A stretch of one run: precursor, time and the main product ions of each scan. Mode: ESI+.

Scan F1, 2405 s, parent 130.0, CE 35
(83.8 33) (101.9 1) (111.8 1) (129.8 100)

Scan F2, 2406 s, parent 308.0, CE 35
(201.9 16) (208.0 4) (209.0 5) (243.9 60) (244.9 8) (265.9 38) (279.9 100) (280.9 4) (290.1 7) (290.9 4) (307.9 85)

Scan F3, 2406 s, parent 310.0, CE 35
(114.0 2) (202.0 4) (204.0 11) (207.9 2) (209.0 3) (244.0 18) (245.9 37) (246.9 5) (267.8 41) (281.9 100) (292.2 11) (309.9 79)

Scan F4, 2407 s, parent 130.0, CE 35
(83.8 33) (101.7 1) (109.8 1) (111.9 1) (129.9 100)

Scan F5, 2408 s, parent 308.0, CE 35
(174.9 4) (180.0 2) (201.9 16) (207.9 4) (209.0 3) (243.9 54) (244.9 7) (265.9 46) (279.9 100) (280.9 2) (290.0 8) (307.9 79)

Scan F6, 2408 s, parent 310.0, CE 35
(114.1 4) (201.9 5) (203.9 10) (208.1 4) (209.0 3) (244.0 21) (245.2 4) (246.0 37) (247.0 5) (267.9 44) (269.0 2) (281.9 100) (292.1 10) (309.9 86)

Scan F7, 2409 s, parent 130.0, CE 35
(83.8 32) (112.0 2) (129.9 100)

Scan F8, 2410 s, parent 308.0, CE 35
(174.9 3) (180.0 2) (201.8 17) (208.0 4) (209.0 7) (243.9 58) (245.0 7) (265.9 47) (279.9 100) (290.0 9) (291.0 3) (308.0 87)

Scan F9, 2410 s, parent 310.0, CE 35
(113.9 2) (201.9 4) (203.9 10) (208.0 4) (209.0 3) (243.9 21) (245.2 5) (246.0 34) (246.9 5) (267.9 41) (268.7 3) (281.9 100) (292.0 11) (309.9 76)

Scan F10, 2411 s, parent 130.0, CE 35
(83.8 33) (102.1 1) (110.0 1) (111.9 1) (129.9 100)

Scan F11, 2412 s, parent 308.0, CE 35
(174.9 3) (180.0 3) (201.9 18) (207.9 5) (209.0 6) (243.9 53) (245.0 7) (265.8 44) (279.8 100) (280.9 2) (289.3 2) (290.2 7) (308.0 83)

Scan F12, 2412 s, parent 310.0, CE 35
(114.0 2) (202.0 5) (204.0 10) (208.0 5) (209.1 4) (244.0 20) (244.9 2) (246.0 35) (247.0 6) (267.9 44) (281.9 100) (292.1 8) (309.9 79)

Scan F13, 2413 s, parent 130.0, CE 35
(83.8 35) (102.0 1) (111.9 1) (129.8 100)

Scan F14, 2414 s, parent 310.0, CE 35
(114.0 3) (176.9 2) (201.9 5) (203.9 12) (207.9 4) (209.0 4) (244.0 21) (245.8 45) (247.0 6) (267.8 48) (282.0 100) (292.2 8) (309.9 92)

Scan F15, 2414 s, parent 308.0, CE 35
(174.9 3) (179.9 2) (202.0 16) (208.0 6) (209.0 5) (222.9 2) (237.9 2) (243.9 57) (245.0 7) (265.9 43) (279.9 100) (290.1 7) (307.9 81)

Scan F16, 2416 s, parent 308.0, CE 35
(174.9 4) (180.0 2) (202.0 16) (208.0 6) (209.0 3) (244.0 56) (245.0 9) (265.9 39) (279.9 100) (290.0 8) (291.0 3) (307.9 81)

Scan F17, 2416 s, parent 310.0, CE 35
(201.9 7) (203.9 10) (208.0 3) (209.0 4) (225.0 2) (244.0 18) (245.1 3) (245.9 39) (247.0 5) (267.9 37) (282.0 100) (292.1 6) (309.9 75)

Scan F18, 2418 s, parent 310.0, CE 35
(176.8 2) (201.9 4) (203.9 9) (208.1 3) (209.0 3) (244.0 16) (246.0 35) (247.0 5) (267.9 42) (282.0 100) (292.0 7) (309.9 85)

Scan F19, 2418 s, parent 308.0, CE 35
(174.8 3) (180.0 3) (201.9 18) (208.1 5) (209.0 7) (243.9 65) (245.1 9) (265.8 46) (280.0 100) (290.1 5) (290.9 3) (308.0 81)

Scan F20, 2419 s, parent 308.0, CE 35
(174.9 3) (202.0 15) (207.9 4) (209.0 5) (238.0 2) (243.9 59) (245.1 11) (265.8 37) (279.9 100) (281.0 2) (290.0 6) (291.0 3) (307.8 76)

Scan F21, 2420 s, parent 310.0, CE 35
(113.9 3) (201.8 6) (203.9 10) (208.0 3) (209.0 3) (243.9 18) (245.1 4) (245.9 39) (247.0 5) (267.8 41) (281.9 100) (292.1 6) (309.9 79)

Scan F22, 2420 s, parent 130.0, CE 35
(83.8 35) (101.9 1) (111.9 1) (129.9 100)

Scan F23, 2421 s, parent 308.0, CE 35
(174.9 3) (202.0 18) (208.0 5) (209.0 6) (237.9 2) (244.0 61) (245.0 7) (265.8 42) (279.9 100) (290.2 6) (291.1 3) (308.0 88)

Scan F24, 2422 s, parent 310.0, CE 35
(114.0 2) (176.8 2) (201.9 4) (203.9 8) (208.0 3) (208.9 2) (243.9 19) (245.9 36) (247.0 4) (267.9 39) (268.9 2) (281.9 100) (292.1 7) (309.9 81)

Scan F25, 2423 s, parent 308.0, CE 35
(174.8 3) (201.9 15) (208.0 5) (209.0 4) (222.8 2) (243.9 65) (245.0 11) (265.9 44) (279.9 100) (289.9 7) (290.9 2) (307.9 90)

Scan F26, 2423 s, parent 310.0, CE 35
(114.0 2) (177.0 2) (202.0 6) (203.9 9) (208.0 3) (209.0 3) (243.9 16) (245.9 41) (246.9 5) (267.8 45) (281.9 100) (291.5 2) (292.1 5) (309.9 84)

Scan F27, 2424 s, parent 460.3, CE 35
(281.0 3) (295.0 6) (397.2 5) (415.1 100) (443.1 2)

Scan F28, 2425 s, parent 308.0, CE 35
(174.8 3) (179.9 2) (201.8 14) (208.1 3) (209.0 4) (243.9 52) (245.0 8) (265.8 39) (279.9 100) (290.0 7) (307.9 75)

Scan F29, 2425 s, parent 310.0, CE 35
(113.9 2) (176.9 2) (201.9 4) (203.9 9) (209.1 3) (243.9 18) (245.2 5) (245.9 33) (247.0 4) (267.9 39) (281.9 100) (291.9 7) (309.9 75)

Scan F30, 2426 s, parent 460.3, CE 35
(281.1 3) (295.1 5) (397.1 6) (415.0 100)

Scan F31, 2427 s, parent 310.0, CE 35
(113.9 2) (202.0 5) (203.9 9) (208.1 3) (209.0 2) (244.0 21) (245.9 42) (247.0 5) (267.9 44) (269.0 2) (281.9 100) (292.1 6) (309.9 91)

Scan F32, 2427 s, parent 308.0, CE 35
(174.8 4) (180.0 2) (201.9 16) (208.0 4) (209.0 4) (243.9 50) (245.0 8) (265.9 42) (279.9 100) (290.1 7) (307.9 89)

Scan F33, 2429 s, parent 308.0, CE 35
(174.9 4) (201.9 19) (208.0 3) (208.9 7) (243.9 61) (245.0 8) (248.0 2) (265.9 47) (280.0 100) (281.0 2) (290.1 5) (307.9 81)

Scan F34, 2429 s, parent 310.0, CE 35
(113.9 3) (176.9 3) (202.0 6) (203.9 11) (208.9 3) (211.0 2) (243.9 19) (245.1 3) (246.0 38) (247.0 5) (267.8 45) (281.9 100) (292.1 6) (309.9 81)

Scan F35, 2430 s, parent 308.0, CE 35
(174.9 4) (180.0 3) (201.9 16) (207.9 5) (208.9 5) (244.0 62) (245.0 8) (265.9 43) (272.8 3) (279.9 100) (281.0 2) (290.0 8) (291.1 4) (308.0 72)

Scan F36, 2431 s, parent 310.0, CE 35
(113.9 3) (201.8 5) (203.9 11) (208.0 2) (209.0 3) (243.9 18) (245.3 5) (246.0 35) (247.1 6) (267.8 48) (281.9 100) (292.1 7) (309.9 85)

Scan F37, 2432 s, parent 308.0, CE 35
(174.8 4) (201.8 15) (208.1 4) (208.9 6) (243.9 54) (245.0 9) (265.8 42) (279.9 100) (281.0 2) (290.1 7) (291.1 2) (307.9 73)

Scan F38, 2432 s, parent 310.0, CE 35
(113.9 2) (176.9 2) (201.9 6) (203.9 10) (208.0 3) (209.1 4) (243.9 17) (244.9 3) (246.0 37) (247.0 5) (267.8 41) (281.9 100) (292.1 7) (309.9 86)

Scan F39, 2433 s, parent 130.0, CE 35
(83.8 34) (101.9 1) (112.0 1) (129.8 100)

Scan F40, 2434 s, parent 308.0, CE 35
(175.0 3) (201.9 16) (208.0 6) (209.0 4) (215.9 2) (222.7 2) (243.9 54) (245.1 10) (265.8 41) (279.9 100) (281.0 3) (290.0 6) (291.0 2) (308.0 80)

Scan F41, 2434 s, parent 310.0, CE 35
(113.9 3) (176.8 2) (201.8 4) (203.9 7) (208.1 4) (209.0 3) (243.9 20) (245.9 35) (247.0 5) (267.8 41) (281.9 100) (291.4 2) (292.1 6) (309.9 76)

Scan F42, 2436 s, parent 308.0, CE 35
(174.9 3) (201.9 19) (208.0 3) (208.9 7) (243.9 55) (245.0 7) (265.8 37) (279.9 100) (290.2 5) (307.9 83)

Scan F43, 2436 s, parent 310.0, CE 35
(113.9 2) (177.0 3) (201.9 5) (203.9 11) (207.9 3) (209.1 4) (243.9 18) (245.9 36) (247.0 5) (267.9 41) (281.9 100) (292.1 9) (293.0 3) (309.9 72)

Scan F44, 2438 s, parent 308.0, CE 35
(174.9 4) (201.9 15) (207.9 3) (209.0 5) (243.9 54) (245.0 7) (265.9 40) (279.9 100) (290.1 7) (307.9 78)

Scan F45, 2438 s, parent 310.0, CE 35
(201.9 4) (203.9 10) (207.9 2) (208.9 4) (244.0 18) (245.9 42) (247.0 3) (267.9 42) (281.9 100) (291.5 3) (292.1 5) (309.9 78)

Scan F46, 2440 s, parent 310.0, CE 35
(113.9 2) (176.8 2) (201.9 6) (204.0 10) (208.0 3) (209.0 4) (243.9 20) (245.0 3) (246.0 34) (247.0 4) (267.9 42) (282.0 100) (292.0 8) (309.9 80)

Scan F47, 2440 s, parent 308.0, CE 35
(201.9 17) (207.9 5) (209.0 6) (243.9 54) (245.0 9) (265.9 40) (279.9 100) (290.1 7) (291.0 3) (307.9 86)

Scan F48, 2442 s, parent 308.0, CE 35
(174.9 3) (201.8 17) (208.0 4) (209.0 6) (243.9 60) (245.0 8) (265.8 45) (279.9 100) (281.0 3) (289.5 2) (290.2 9) (291.0 3) (307.9 92)

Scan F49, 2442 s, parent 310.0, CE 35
(114.0 3) (202.0 5) (203.9 9) (208.0 4) (209.0 2) (211.1 2) (244.0 20) (245.3 6) (246.0 36) (246.9 6) (267.9 42) (281.9 100) (292.0 7) (309.9 82)

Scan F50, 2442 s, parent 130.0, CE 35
(83.8 32) (101.8 1) (110.0 1) (112.0 1) (129.8 100)

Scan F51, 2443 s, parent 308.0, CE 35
(174.9 4) (180.0 2) (201.9 16) (207.9 4) (208.9 5) (243.9 66) (245.1 11) (265.8 46) (279.9 100) (290.1 8) (291.1 2) (307.9 88)

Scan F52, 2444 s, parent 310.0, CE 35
(176.8 2) (201.9 5) (203.9 10) (208.0 4) (209.1 5) (210.0 2) (243.9 20) (245.0 5) (246.0 41) (247.0 4) (267.8 48) (281.9 100) (292.1 8) (309.9 84)

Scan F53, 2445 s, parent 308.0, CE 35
(174.7 3) (201.9 15) (208.0 3) (209.1 6) (243.9 60) (244.9 6) (265.8 43) (279.9 100) (281.0 2) (290.0 5) (291.0 3) (307.9 79)

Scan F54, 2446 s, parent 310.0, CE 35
(114.0 2) (176.9 3) (201.9 5) (203.8 11) (208.0 3) (209.0 3) (211.0 3) (244.0 20) (245.9 36) (247.0 4) (267.9 40) (281.9 100) (292.1 6) (309.9 81)

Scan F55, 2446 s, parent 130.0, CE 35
(83.8 33) (102.0 1) (112.0 1) (129.8 100)

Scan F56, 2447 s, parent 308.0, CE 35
(174.9 2) (201.9 17) (207.9 3) (209.0 5) (243.9 55) (245.1 8) (265.8 39) (279.9 100) (290.2 6) (291.1 3) (307.9 82)

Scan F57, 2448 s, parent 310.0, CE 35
(113.8 3) (201.9 5) (204.0 10) (208.0 2) (209.0 3) (210.1 2) (243.9 20) (245.9 46) (247.0 4) (267.8 41) (281.9 100) (292.2 6) (309.9 82)

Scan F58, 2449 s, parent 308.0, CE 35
(174.8 3) (201.8 17) (207.9 5) (209.0 7) (237.9 2) (244.0 57) (245.0 9) (265.9 50) (279.9 100) (281.0 2) (290.0 8) (291.1 4) (307.9 94)

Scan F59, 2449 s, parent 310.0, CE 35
(114.0 3) (202.0 4) (203.9 8) (207.9 3) (209.1 4) (243.9 19) (245.9 37) (247.0 4) (267.8 42) (268.9 2) (281.9 100) (292.1 4) (309.9 74)

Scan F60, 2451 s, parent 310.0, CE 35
(176.9 2) (201.9 6) (203.8 10) (208.0 2) (209.0 3) (211.0 2) (244.0 15) (245.2 6) (246.0 32) (247.0 4) (267.8 42) (281.9 100) (292.1 5) (310.0 76)

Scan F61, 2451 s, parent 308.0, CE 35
(174.8 3) (201.9 15) (208.1 5) (209.0 4) (243.9 53) (244.9 7) (265.9 48) (273.0 2) (279.9 100) (281.1 2) (290.1 10) (307.9 85)

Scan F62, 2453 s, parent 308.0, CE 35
(174.9 2) (201.9 16) (208.0 5) (208.9 4) (243.9 55) (245.0 7) (265.8 48) (279.9 100) (280.9 2) (290.1 7) (291.0 3) (307.9 87)

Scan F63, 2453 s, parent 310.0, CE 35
(201.9 5) (203.8 9) (207.9 3) (208.9 3) (210.0 2) (244.1 20) (245.2 4) (246.0 37) (247.1 5) (267.9 40) (282.0 100) (292.1 6) (309.9 81)

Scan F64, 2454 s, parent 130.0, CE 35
(83.9 33) (101.9 1) (111.9 1) (129.9 100)

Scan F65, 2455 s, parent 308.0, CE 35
(174.9 4) (202.0 17) (208.2 4) (209.0 3) (243.9 58) (245.0 10) (265.8 46) (279.9 100) (290.1 5) (290.9 3) (307.9 85)

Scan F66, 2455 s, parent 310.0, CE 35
(176.8 3) (202.0 4) (204.0 9) (208.0 3) (209.1 3) (244.0 19) (245.8 38) (247.0 6) (267.9 43) (269.0 2) (281.9 100) (292.1 5) (309.9 79)

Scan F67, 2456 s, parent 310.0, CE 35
(113.9 3) (201.9 5) (203.9 9) (207.9 2) (209.0 3) (243.9 14) (245.9 38) (246.9 5) (267.8 40) (281.9 100) (292.1 5) (310.0 75)

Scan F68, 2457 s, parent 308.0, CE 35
(174.9 4) (201.9 17) (207.9 4) (209.1 6) (243.9 61) (245.0 11) (265.9 42) (272.3 3) (279.9 100) (280.9 4) (290.1 8) (291.1 4) (307.9 92)

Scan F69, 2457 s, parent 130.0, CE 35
(83.8 34) (101.9 1) (111.9 1) (129.9 100)

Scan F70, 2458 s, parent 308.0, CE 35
(174.9 3) (202.0 16) (207.9 4) (209.0 5) (243.9 60) (244.9 9) (265.9 42) (279.9 100) (281.0 2) (289.3 2) (290.1 5) (291.0 3) (307.9 86)

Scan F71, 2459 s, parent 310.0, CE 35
(114.0 3) (180.0 2) (202.0 5) (203.9 10) (208.0 3) (208.9 3) (210.1 2) (244.0 16) (245.9 35) (246.9 4) (267.8 38) (281.9 100) (292.1 7) (309.9 79)

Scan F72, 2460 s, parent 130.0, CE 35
(83.8 35) (102.0 1) (111.9 1) (129.9 100)

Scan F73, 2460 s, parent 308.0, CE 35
(174.9 2) (179.9 2) (201.9 17) (208.1 4) (209.0 4) (243.9 54) (244.9 8) (265.8 40) (279.9 100) (289.9 8) (291.1 3) (307.9 75)

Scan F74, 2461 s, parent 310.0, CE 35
(114.0 2) (176.9 3) (201.9 5) (203.9 12) (209.0 3) (244.0 20) (245.9 34) (246.9 5) (267.9 46) (281.9 100) (292.1 5) (309.9 87)

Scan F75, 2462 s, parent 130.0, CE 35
(83.8 33) (101.9 1) (109.8 1) (111.9 1) (121.5 1) (129.8 100)

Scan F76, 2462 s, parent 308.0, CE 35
(174.8 3) (201.9 16) (208.0 6) (209.0 6) (244.0 62) (245.0 7) (265.8 44) (279.9 100) (290.0 8) (291.0 2) (307.9 87)

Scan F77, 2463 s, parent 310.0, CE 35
(113.9 3) (201.8 4) (203.8 11) (244.0 17) (245.2 4) (246.0 32) (246.9 5) (267.9 41) (281.9 100) (292.0 9) (292.9 2) (309.9 77)

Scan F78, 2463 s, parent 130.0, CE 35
(83.8 33) (102.0 1) (111.9 1) (121.4 1) (129.9 100)

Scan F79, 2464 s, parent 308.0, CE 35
(174.9 4) (201.9 15) (208.0 4) (209.0 5) (243.9 53) (245.0 7) (265.8 38) (279.9 100) (281.1 4) (290.0 6) (291.1 2) (308.0 80)

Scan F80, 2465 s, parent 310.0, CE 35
(113.8 3) (201.9 4) (203.9 8) (208.0 2) (210.0 2) (243.9 18) (245.3 5) (245.9 39) (247.0 4) (267.8 43) (281.9 100) (291.9 7) (293.1 2) (310.0 82)

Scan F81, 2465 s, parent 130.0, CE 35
(83.8 34) (101.9 1) (111.9 1) (129.8 100)

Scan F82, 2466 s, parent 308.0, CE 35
(175.0 5) (179.9 2) (201.9 17) (207.9 4) (209.0 4) (222.9 3) (244.0 67) (244.9 8) (265.9 45) (279.9 100) (290.1 8) (291.1 3) (307.9 86)

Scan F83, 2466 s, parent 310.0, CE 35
(176.8 3) (201.9 5) (203.9 10) (207.9 3) (208.9 3) (243.9 18) (245.2 5) (245.9 36) (247.0 5) (267.8 40) (281.9 100) (292.0 5) (293.2 3) (309.9 74)

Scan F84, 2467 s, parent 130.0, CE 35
(83.8 32) (101.9 1) (111.9 1) (129.8 100)

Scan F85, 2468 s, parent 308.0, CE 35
(174.9 4) (201.9 18) (208.1 4) (209.0 6) (243.9 63) (245.0 9) (265.8 50) (279.9 100) (281.0 2) (289.9 7) (291.0 4) (307.9 92)

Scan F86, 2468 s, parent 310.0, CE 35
(114.0 3) (202.0 6) (203.9 11) (208.9 3) (243.9 19) (245.9 38) (247.0 4) (267.8 38) (281.9 100) (292.0 7) (293.1 3) (309.9 81)

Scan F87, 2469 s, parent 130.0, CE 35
(83.8 32) (101.8 1) (110.0 1) (111.9 1) (129.8 100)

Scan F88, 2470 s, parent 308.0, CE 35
(180.0 3) (202.0 14) (208.0 5) (209.0 5) (244.0 54) (245.0 8) (265.8 39) (279.9 100) (281.0 2) (290.1 8) (307.9 87)

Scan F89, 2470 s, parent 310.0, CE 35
(176.9 2) (201.9 5) (204.0 8) (207.9 3) (209.0 3) (243.9 17) (245.4 5) (246.0 37) (247.0 4) (267.9 40) (281.9 100) (292.1 8) (293.2 3) (309.9 77)

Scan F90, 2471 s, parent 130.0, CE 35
(83.8 31) (101.9 1) (112.0 1) (121.5 1) (129.9 100)

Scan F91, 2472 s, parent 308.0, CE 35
(174.8 4) (179.8 2) (201.9 17) (208.0 4) (209.0 3) (243.9 60) (244.9 9) (265.9 40) (279.9 100) (290.1 8) (308.0 86)

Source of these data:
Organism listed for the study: Solanum lycopersicum
Acquired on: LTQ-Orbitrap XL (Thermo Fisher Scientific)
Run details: tissue: fruit; isolate: KTP001; organism: Solanum lycopersicum; dev stage: stage 1 fruit
Dataset: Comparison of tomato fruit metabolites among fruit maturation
